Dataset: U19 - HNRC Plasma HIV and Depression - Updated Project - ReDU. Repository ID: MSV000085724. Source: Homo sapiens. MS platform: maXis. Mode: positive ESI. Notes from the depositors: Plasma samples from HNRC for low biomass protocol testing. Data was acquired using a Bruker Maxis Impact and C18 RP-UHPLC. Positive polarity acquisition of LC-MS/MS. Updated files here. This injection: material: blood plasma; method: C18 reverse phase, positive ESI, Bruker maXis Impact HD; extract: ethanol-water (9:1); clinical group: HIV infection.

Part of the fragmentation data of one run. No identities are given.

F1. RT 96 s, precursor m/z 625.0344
peakList <- data.frame(mass_to_charge = c(622.0286, 623.0311, 540.0060, 477.9891, 558.0175),
  i = c(100, 19, 12, 5, 4))

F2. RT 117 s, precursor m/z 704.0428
peakList <- data.frame(mass_to_charge = c(644.0109, 645.0196, 602.0234, 622.0267, 86.0974),
  i = c(100, 12, 11, 7, 4))

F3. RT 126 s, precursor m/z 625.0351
peakList <- data.frame(mass_to_charge = c(622.0287, 623.0321, 540.0066, 477.9905),
  i = c(100, 19, 11, 4))

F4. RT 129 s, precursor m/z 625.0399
peakList <- data.frame(mass_to_charge = c(622.0290, 623.0316, 540.0069, 477.9897),
  i = c(100, 19, 11, 4))

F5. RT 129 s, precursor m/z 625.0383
peakList <- data.frame(mass_to_charge = c(622.0289, 623.0314, 540.0066, 477.9901),
  i = c(100, 19, 11, 4))

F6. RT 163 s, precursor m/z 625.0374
peakList <- data.frame(mass_to_charge = c(622.0289, 623.0319, 540.0072, 477.9892, 558.0175),
  i = c(100, 19, 12, 5, 4))

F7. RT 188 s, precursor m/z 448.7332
peakList <- data.frame(mass_to_charge = c(296.1353, 225.0987, 133.0607, 110.0702, 409.2139, 297.1388, 208.0710, 426.2445, 86.0958, 197.1042, 87.0547, 278.1251, 101.0702, 226.0999, 181.1097, 188.0674, 191.1140, 350.1876, 171.0374, 381.2302, 230.0783, 179.0922, 88.0390, 84.0433, 130.0654, 195.0911, 304.1696, 152.0786, 157.1329, 87.1027, 313.1798),
  i = c(100, 99, 20, 19, 16, 15, 14, 14, 13, 11, 10, 9, 8, 8, 7, 7, 7, 6, 6, 6, 6, 6, 6, 5, 5, 5, 5, 4, 4, 4, 4))

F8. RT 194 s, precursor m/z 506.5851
peakList <- data.frame(mass_to_charge = c(223.1565, 251.1514, 110.0707, 178.1362, 290.1625, 308.1728, 421.2581, 185.0898, 86.0957, 167.0852, 393.2615, 171.1096, 102.0554, 249.0878, 252.1479, 175.1183, 276.1697, 373.2457, 206.1257, 389.2487, 157.0486, 215.1400, 138.0669, 326.1447, 358.1423, 70.0666, 427.1888, 197.1256, 93.0462, 113.0885),
  i = c(100, 61, 54, 38, 26, 22, 17, 13, 12, 11, 11, 10, 9, 8, 8, 7, 7, 7, 7, 6, 6, 6, 6, 6, 5, 5, 5, 5, 5, 5))

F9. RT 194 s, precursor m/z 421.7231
peakList <- data.frame(mass_to_charge = c(290.1609, 251.1499, 110.0711, 223.1552, 308.1725, 136.0746, 178.1341, 393.2632, 138.0668, 291.1625, 252.1515, 201.1221, 224.1619, 175.1187, 159.0934, 206.1282, 309.1690, 119.0495, 141.0994, 394.2664, 183.1133, 91.0551, 262.1643, 129.1029, 132.0842, 121.0410, 111.0748),
  i = c(100, 94, 79, 65, 50, 31, 25, 15, 14, 14, 13, 13, 11, 9, 8, 8, 8, 7, 5, 5, 5, 5, 5, 4, 4, 4, 4))

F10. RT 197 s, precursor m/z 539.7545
peakList <- data.frame(mass_to_charge = c(157.1345, 483.2706, 185.1288, 226.1193, 531.2665, 86.0973, 217.0781, 115.0855, 175.1204, 158.1347, 484.2743, 171.0775, 189.0890, 532.2626, 401.1968, 529.2597, 70.0641, 507.7558, 533.2733, 215.1388, 289.1346, 466.2491, 330.1113, 242.1388, 286.1763, 240.1704, 182.0456, 258.1530, 515.2399, 384.1850, 197.1266, 330.1667, 456.2469),
  i = c(100, 36, 33, 23, 21, 19, 17, 11, 10, 10, 8, 7, 7, 7, 6, 6, 6, 6, 5, 5, 5, 5, 5, 5, 5, 5, 5, 5, 4, 4, 4, 4, 4))

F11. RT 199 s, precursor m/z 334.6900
peakList <- data.frame(mass_to_charge = c(110.0708, 296.1367, 225.0977, 86.0955, 260.1155, 278.1241, 197.1046, 234.1340, 223.1555, 207.0874, 179.0919, 178.1331, 90.0555, 290.1606, 248.1137, 251.1494, 206.1342, 208.0683, 122.0703, 308.1744, 199.1480, 226.0986, 236.1073, 232.1117, 308.1385, 138.0675, 297.1374, 151.0756, 166.0581),
  i = c(100, 40, 28, 26, 24, 17, 15, 12, 11, 11, 10, 9, 8, 8, 7, 7, 7, 7, 6, 6, 6, 5, 5, 5, 5, 5, 5, 4, 4))

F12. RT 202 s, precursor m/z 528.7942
peakList <- data.frame(mass_to_charge = c(364.2132, 528.7927, 187.1445, 364.7156, 355.7018, 143.1184, 175.1190, 365.2194, 86.0961, 70.0658, 251.1676, 188.1479, 199.1074, 215.1359, 366.1766, 345.2257, 356.1992, 227.1049, 484.2995, 330.1654, 112.0892, 232.1393, 506.7738, 185.0941),
  i = c(100, 66, 62, 40, 16, 14, 11, 9, 9, 9, 8, 8, 8, 7, 7, 7, 6, 6, 6, 5, 5, 5, 4, 4))

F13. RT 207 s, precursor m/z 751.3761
peakList <- data.frame(mass_to_charge = c(751.3735, 261.0919, 742.8600, 518.2921, 175.1200, 259.1358, 622.0219, 158.0912, 500.2726, 656.3348, 389.2485, 500.7629, 129.0494, 399.2415, 216.0979, 731.9388, 374.1761, 104.0519, 276.1676, 660.3231, 233.0975),
  i = c(100, 10, 8, 7, 7, 7, 7, 6, 6, 6, 5, 4, 4, 4, 4, 4, 4, 3, 3, 3, 3))

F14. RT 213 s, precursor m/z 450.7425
peakList <- data.frame(mass_to_charge = c(187.1439, 199.1087, 185.0914, 159.0911, 366.1766, 173.1274, 227.1019, 188.1491, 216.0987, 215.1392, 383.2061, 201.1235, 101.0717, 70.0652, 105.0664, 84.0460, 86.0973, 328.1969, 112.0880, 251.1158, 240.1371, 284.1615, 120.0793, 269.1222, 183.1482, 175.1180, 345.2214, 367.1722, 384.2081, 183.1136, 286.1553, 333.2001, 288.1732, 432.2236, 266.1496, 129.0683),
  i = c(100, 23, 22, 21, 20, 18, 18, 17, 17, 17, 17, 16, 13, 11, 11, 11, 10, 10, 10, 10, 9, 8, 8, 8, 7, 7, 7, 7, 7, 7, 7, 7, 7, 7, 6, 6))

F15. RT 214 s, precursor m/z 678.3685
peakList <- data.frame(mass_to_charge = c(173.1281, 642.3560, 201.1235, 258.1434, 175.1211, 327.1669, 643.3594, 304.1658, 625.3308, 345.1726, 174.1338, 511.2908, 257.1248, 86.0972, 458.2644, 101.0702, 211.1455, 430.2654, 128.1059, 158.0934, 240.1357, 329.1812, 412.2592, 422.2428, 244.1299, 183.1533, 440.2496, 186.0874, 287.1330),
  i = c(100, 37, 34, 17, 12, 10, 9, 8, 8, 7, 7, 7, 6, 6, 6, 5, 5, 5, 5, 5, 5, 5, 5, 4, 4, 4, 4, 4, 4))

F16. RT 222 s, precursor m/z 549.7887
peakList <- data.frame(mass_to_charge = c(110.0713, 296.1497, 175.1187, 159.0910, 324.1447, 549.7902, 306.1191, 111.0728, 297.1540, 169.0770, 271.1764, 251.1301, 86.0975, 170.0607, 357.1441, 138.0660, 195.0863, 165.0769, 158.0921, 216.1001, 130.0645, 83.0612, 201.1234),
  i = c(100, 35, 23, 22, 21, 18, 10, 8, 8, 7, 6, 6, 6, 5, 5, 5, 5, 5, 5, 5, 4, 4, 4))

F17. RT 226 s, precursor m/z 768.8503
peakList <- data.frame(mass_to_charge = c(645.3325, 445.2509, 187.0717, 758.4166, 574.2959, 646.3345, 313.1144, 274.1026, 175.1187, 768.8497, 145.0596, 159.0751, 120.0808, 759.4152, 331.1254, 460.1707, 446.1543, 428.1391, 432.1722, 442.1562, 575.2946, 446.2569, 359.1207, 102.0541, 632.2194, 388.2323, 331.2084, 244.0916, 761.2687, 246.1103, 242.0771, 675.8148, 271.0923, 320.1261, 428.2269, 647.3391),
  i = c(100, 69, 64, 52, 51, 36, 35, 34, 30, 22, 20, 18, 17, 16, 16, 15, 15, 15, 14, 14, 13, 13, 13, 13, 12, 11, 11, 11, 11, 10, 10, 10, 10, 9, 9, 9))

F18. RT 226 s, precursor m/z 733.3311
peakList <- data.frame(mass_to_charge = c(645.3303, 445.2504, 574.2958, 242.0766, 646.3349, 185.0551, 187.0717, 389.1325, 175.0720, 260.0876, 175.1188, 561.1793, 120.0799, 244.0937, 320.1224, 203.0680, 361.1340, 708.2527, 575.3021, 388.2326, 284.0898, 644.0049, 359.1254, 102.0550, 446.1525, 446.2545, 733.3267, 724.3276, 543.1569, 647.3361, 274.1057, 428.1423, 390.1338, 690.2269, 243.1436, 341.1143),
  i = c(100, 71, 68, 57, 42, 42, 40, 28, 28, 23, 22, 22, 19, 19, 18, 17, 15, 13, 13, 12, 12, 12, 11, 11, 11, 11, 11, 10, 10, 10, 10, 9, 9, 8, 8, 8))

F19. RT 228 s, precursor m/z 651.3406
peakList <- data.frame(mass_to_charge = c(554.2998, 554.7995, 182.0814, 239.1024, 165.0554, 136.0757, 202.0835, 555.3037, 296.1265, 259.1015, 440.1770, 470.2579, 602.8262, 540.2921, 195.1137, 193.0983, 353.1443, 540.7952, 183.0836, 70.0660, 402.2210, 510.7706, 335.1316, 145.0594, 387.1949, 434.9008, 405.2547, 112.0882, 622.0261, 486.2343, 194.1036, 213.0928, 157.0599, 377.2547, 555.8033, 415.1912),
  i = c(100, 65, 59, 39, 38, 32, 18, 18, 14, 14, 12, 11, 10, 10, 9, 9, 9, 8, 8, 8, 7, 7, 7, 6, 6, 6, 6, 6, 6, 6, 6, 6, 5, 5, 5, 5))

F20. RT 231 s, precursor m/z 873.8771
peakList <- data.frame(mass_to_charge = c(873.8735, 497.1998, 527.2648, 674.3356, 821.4109, 156.0764, 213.0977, 337.1478, 740.2871, 369.1935, 865.8654, 440.2378, 214.1189, 268.1344, 865.3577, 230.0766, 480.1746, 240.1373, 338.1572, 344.1249, 382.1743, 864.8773, 498.1959, 528.2717, 722.2838, 110.0725, 675.3358, 327.0903, 611.2476, 741.2833, 345.1089, 626.2905, 479.1813, 622.0296, 354.1790, 566.2183),
  i = c(100, 29, 27, 24, 14, 14, 12, 12, 11, 11, 11, 11, 8, 7, 7, 7, 7, 6, 6, 6, 6, 6, 6, 6, 5, 5, 5, 5, 5, 5, 5, 5, 5, 5, 5, 4))

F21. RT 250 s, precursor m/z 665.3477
peakList <- data.frame(mass_to_charge = c(434.2040, 270.1087, 155.0810, 269.1248, 435.2064, 326.1729, 280.1298, 622.0295, 389.1819, 472.2556, 212.1376, 263.0984, 425.2390, 246.0782, 337.1496, 169.1378, 127.0853, 271.1095, 70.0637, 197.1292, 390.1844, 213.0855, 276.1378, 165.0706, 353.2150, 397.2396, 522.2889, 409.2109, 533.2686, 320.1254, 417.1788, 490.9519, 426.2441, 166.0878, 172.0742, 393.1422),
  i = c(100, 42, 34, 30, 27, 25, 25, 15, 12, 11, 11, 10, 10, 10, 10, 9, 9, 8, 8, 8, 8, 7, 7, 7, 7, 7, 7, 7, 7, 7, 6, 6, 5, 5, 5, 5))

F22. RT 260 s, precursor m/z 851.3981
peakList <- data.frame(mass_to_charge = c(344.1830, 585.2649, 471.1856, 215.1378, 585.7663, 187.1453, 212.1020, 457.2653, 813.3232, 682.2801, 586.2729, 345.1886, 785.3950, 472.1886, 683.2822, 104.0524, 213.0893, 343.1446, 175.1230, 86.0969, 269.1262, 814.3323, 243.1376, 786.3879, 524.2841, 233.0804, 437.2492, 641.8016, 635.7897, 796.2917, 737.3198, 356.1658, 356.1118, 185.0919, 315.1462, 644.0119),
  i = c(100, 79, 76, 69, 62, 51, 31, 31, 31, 29, 27, 25, 20, 20, 18, 18, 18, 16, 15, 12, 11, 9, 9, 8, 7, 7, 7, 7, 7, 7, 7, 7, 6, 6, 6, 6))

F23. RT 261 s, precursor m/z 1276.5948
peakList <- data.frame(mass_to_charge = c(344.1817, 1169.5199, 471.1845, 215.1390, 1276.5936, 1047.9580, 1170.5277, 1048.4655, 1048.9634, 457.2666, 345.1831, 187.1443, 1171.5326, 472.1792, 927.4292, 1049.9730, 1049.4684, 957.4395, 926.4000, 429.2660, 1268.0909, 175.1199, 197.1290, 269.1223, 458.2757, 1039.4540, 524.2805, 725.3766, 453.1731, 928.4551, 554.3149, 813.3144, 274.1872, 958.4409, 1104.4945, 1269.6133),
  i = c(100, 50, 42, 42, 37, 36, 33, 32, 25, 20, 20, 17, 16, 15, 15, 12, 11, 11, 10, 9, 9, 8, 8, 7, 7, 7, 7, 7, 6, 6, 6, 6, 6, 6, 5, 5))

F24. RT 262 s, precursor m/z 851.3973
peakList <- data.frame(mass_to_charge = c(344.1832, 215.1384, 187.1443, 585.7621, 585.2609, 471.1879, 86.0959, 785.3982, 457.2654, 345.1861, 104.0547, 814.3138, 813.3112, 212.1079, 682.2782, 472.1625, 454.1578, 524.2848, 683.2708, 399.1956, 453.1718, 786.3898, 586.2719, 638.3226, 243.1397, 684.2709, 343.1424, 815.2990, 385.1386, 185.0909, 213.0844, 216.1350, 188.1450, 513.2532, 795.3013, 458.2658),
  i = c(100, 50, 49, 46, 39, 38, 26, 17, 15, 15, 15, 14, 14, 13, 13, 11, 10, 9, 9, 9, 8, 8, 8, 8, 8, 7, 7, 6, 6, 6, 6, 6, 5, 5, 5, 5))

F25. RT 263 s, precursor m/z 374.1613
peakList <- data.frame(mass_to_charge = c(374.1600, 328.1568, 329.1598, 202.0860, 231.1132, 131.0031, 185.1059, 134.0964, 371.9760, 309.9841, 100.9712),
  i = c(100, 39, 18, 9, 8, 6, 5, 5, 4, 4, 4))

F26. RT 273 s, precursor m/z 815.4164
peakList <- data.frame(mass_to_charge = c(815.4147, 110.0715, 340.1248, 427.1573, 322.1136, 225.0994, 175.1187, 522.2314, 806.9120, 714.3857, 409.1500, 806.4114, 540.2435, 304.1045, 714.8882, 401.2878, 757.8984, 715.3854, 807.4070, 399.1601, 661.3751, 341.1252, 428.1587, 641.2883, 288.2024, 523.2357, 807.9055, 312.1328, 294.1184, 278.1243, 530.3336, 512.2484, 292.1072, 705.8904, 797.9025, 410.1512),
  i = c(100, 40, 36, 29, 24, 20, 15, 15, 14, 13, 13, 13, 11, 11, 11, 8, 8, 7, 7, 7, 7, 7, 7, 7, 6, 6, 6, 5, 5, 5, 5, 4, 4, 4, 4, 4))

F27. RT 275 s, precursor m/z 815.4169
peakList <- data.frame(mass_to_charge = c(815.4192, 340.1269, 110.0712, 427.1566, 225.0976, 322.1137, 409.1469, 806.9072, 522.2300, 540.2472, 806.4139, 175.1182, 714.8876, 714.3883, 757.9011, 758.4004, 512.2501, 294.1144, 278.1259, 304.1019, 288.2042, 338.1801, 428.1619, 715.3828, 138.0636, 661.3727, 523.2311, 310.1165, 705.3874, 341.1197, 623.2812, 641.2806, 399.1672, 530.3326, 807.9146, 180.0757),
  i = c(100, 62, 48, 37, 36, 32, 22, 22, 21, 19, 19, 16, 16, 13, 10, 10, 9, 8, 8, 8, 8, 7, 7, 7, 7, 7, 6, 6, 6, 6, 6, 6, 6, 5, 5, 5))

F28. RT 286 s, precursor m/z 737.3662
peakList <- data.frame(mass_to_charge = c(86.0970, 104.0531, 427.1575, 245.1864, 261.0898, 215.1403, 641.2878, 540.2428, 485.2344, 522.2336, 340.1223, 550.7564, 644.0089, 428.6948, 615.2756, 623.2811, 409.1508, 216.0976, 724.3255, 411.1730, 110.0710, 243.1309, 132.1011, 615.7836, 246.1877, 485.7335, 523.2300, 462.7234, 476.2358, 706.3224, 420.1932, 322.1143, 642.2966, 245.1313, 225.1230, 616.2859),
  i = c(100, 50, 48, 47, 40, 36, 28, 27, 27, 26, 22, 20, 19, 19, 19, 18, 16, 16, 15, 13, 13, 13, 13, 12, 12, 11, 11, 11, 9, 9, 9, 9, 9, 9, 9, 8))

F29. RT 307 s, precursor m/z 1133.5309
peakList <- data.frame(mass_to_charge = c(1008.9709, 1009.4719, 302.1517, 1133.5292, 1009.9727, 221.1291, 274.1557, 1010.4810, 536.2520, 249.1238, 120.0815, 155.0806, 708.3193, 449.2174, 550.2659, 1010.9885, 784.3643, 421.2275, 532.2539, 492.2488, 697.3358, 303.1542, 807.3719, 518.2434, 785.3716, 508.2586, 741.3468, 954.4586, 403.2000, 262.1532, 955.4540, 533.2617, 644.0127, 222.1315, 1011.4801, 235.1055),
  i = c(100, 87, 74, 70, 60, 43, 32, 31, 29, 27, 26, 26, 25, 24, 16, 16, 15, 14, 13, 12, 12, 11, 11, 11, 10, 9, 9, 8, 8, 8, 8, 8, 8, 8, 8, 7))

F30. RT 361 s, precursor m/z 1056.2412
peakList <- data.frame(mass_to_charge = c(1056.2449, 86.0957, 169.1335, 395.2317, 367.2337, 197.1284, 591.3484, 439.2541, 925.1649, 924.8323, 310.2132, 282.1428, 924.5107, 129.1028, 120.0795, 396.2371, 592.3547, 248.1220, 627.3248, 492.2798, 440.2639, 254.1489, 230.1476, 731.4469, 498.2822, 603.3521, 147.0775, 344.1631, 563.3538, 832.4893, 277.1747, 457.2311, 493.2840, 316.1675, 84.0824, 833.4904),
  i = c(100, 61, 54, 49, 48, 34, 31, 31, 26, 26, 20, 19, 18, 17, 16, 15, 15, 13, 13, 12, 12, 12, 11, 11, 10, 10, 9, 9, 9, 9, 8, 8, 8, 7, 7, 7))

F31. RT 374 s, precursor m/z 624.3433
peakList <- data.frame(mass_to_charge = c(622.0294, 540.0060, 477.9899, 558.0172),
  i = c(100, 13, 5, 5))

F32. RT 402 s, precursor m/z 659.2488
peakList <- data.frame(mass_to_charge = c(497.1975, 479.1894, 498.2021, 480.1892, 343.1921, 361.2694, 499.2057, 546.2497, 497.1350),
  i = c(100, 91, 26, 21, 13, 8, 6, 5, 5))

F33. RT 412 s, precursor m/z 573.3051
peakList <- data.frame(mass_to_charge = c(313.2736, 155.0098, 314.2769, 239.2393),
  i = c(100, 20, 19, 5))

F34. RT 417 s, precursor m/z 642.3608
peakList <- data.frame(mass_to_charge = c(339.2895, 188.0921, 340.2916, 558.3173, 294.0741, 540.3063, 152.0708, 606.3422, 286.0638, 602.0239, 559.3152, 220.0354, 140.0733, 541.3105),
  i = c(100, 39, 27, 24, 16, 15, 12, 8, 8, 7, 6, 6, 5, 5))

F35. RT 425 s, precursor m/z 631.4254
peakList <- data.frame(mass_to_charge = c(335.1906, 353.2019, 317.1803, 336.1978, 354.2054, 318.1823, 337.1931),
  i = c(100, 92, 34, 21, 11, 9, 4))

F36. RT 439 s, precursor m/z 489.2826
peakList <- data.frame(mass_to_charge = c(489.2818, 419.1778, 359.1893, 341.1740, 377.2022, 365.2101, 401.1631),
  i = c(100, 10, 10, 9, 9, 7, 5))

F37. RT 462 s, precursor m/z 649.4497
peakList <- data.frame(mass_to_charge = c(649.4516, 56.1447),
  i = c(100, 3))

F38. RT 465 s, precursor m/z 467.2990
peakList <- data.frame(mass_to_charge = c(294.3169, 467.2994, 312.3266, 295.3188, 424.2842, 313.3314, 137.1324, 356.2118, 393.2992, 283.1732),
  i = c(100, 26, 25, 25, 14, 7, 5, 5, 4, 4))

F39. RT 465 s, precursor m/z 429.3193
peakList <- data.frame(mass_to_charge = c(429.3185, 123.1171, 135.1174, 95.0864, 121.1002, 147.1169, 393.2401, 261.1314, 107.0852, 161.1327, 80.9475, 81.0696, 127.0407, 133.0995, 99.0424),
  i = c(100, 4, 4, 4, 3, 3, 3, 2, 2, 2, 2, 2, 2, 2, 2))

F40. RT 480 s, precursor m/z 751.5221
peakList <- data.frame(mass_to_charge = c(751.5211, 425.2815),
  i = c(100, 5))
